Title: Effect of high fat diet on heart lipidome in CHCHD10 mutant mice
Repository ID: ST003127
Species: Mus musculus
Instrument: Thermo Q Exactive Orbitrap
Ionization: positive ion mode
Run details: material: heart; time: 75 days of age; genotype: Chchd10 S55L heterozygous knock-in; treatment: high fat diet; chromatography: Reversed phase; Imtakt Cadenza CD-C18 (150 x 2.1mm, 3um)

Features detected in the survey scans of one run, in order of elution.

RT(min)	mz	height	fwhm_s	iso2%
24.40	867.7400	7.2e5	6	-
24.42	958.8255	2.2e6	12	-
24.42	806.7582	6.4e5	5	-
24.44	880.7758	2.4e6	6	-
24.44	832.7742	9.8e5	8	-
24.44	532.4107	9.1e5	11	-
24.44	836.7313	4.1e5	6	-
24.46	940.8313	3.7e6	19	-
24.46	561.5235	4.8e5	17	-
24.50	1012.9250	5.0e6	12	-
24.50	933.8659	3.5e6	11	-
24.50	885.8018	2.8e6	12	-
24.50	966.8453	1.5e6	25	-
24.50	629.5500	7.0e5	7	-
24.52	933.7866	4.6e6	25	-
24.52	923.7452	4.3e6	14	35
24.52	998.9070	4.0e6	12	-
24.52	897.7298	3.9e6	13	15
24.52	919.8510	3.4e6	16	-
24.52	1040.8962	1.7e6	11	-
24.52	950.7661	1.4e6	7	-
24.52	914.7680	7.1e5	13	-
24.54	855.7394	4.5e6	14	-
24.54	886.7931	2.3e6	7	-
24.54	893.8322	1.5e6	17	-
24.54	1031.8810	1.4e6	18	-
24.54	851.8730	1.2e6	6	-
24.56	605.5474	3.3e6	11	-
24.56	894.8458	2.1e6	8	-
24.56	526.4317	3.7e5	17	-
24.60	960.8368	2.4e6	19	-
24.60	857.7481	1.3e6	14	-
24.60	913.7615	1.3e6	13	-
24.60	871.7151	1.1e6	7	-
24.62	1030.8759	1.9e6	23	-
24.62	837.7722	9.4e5	8	-
24.62	629.5496	8.7e5	5	-
24.62	909.8624	8.5e5	8	-
24.62	983.8042	8.1e5	5	-
24.62	834.5999	7.1e5	5	-
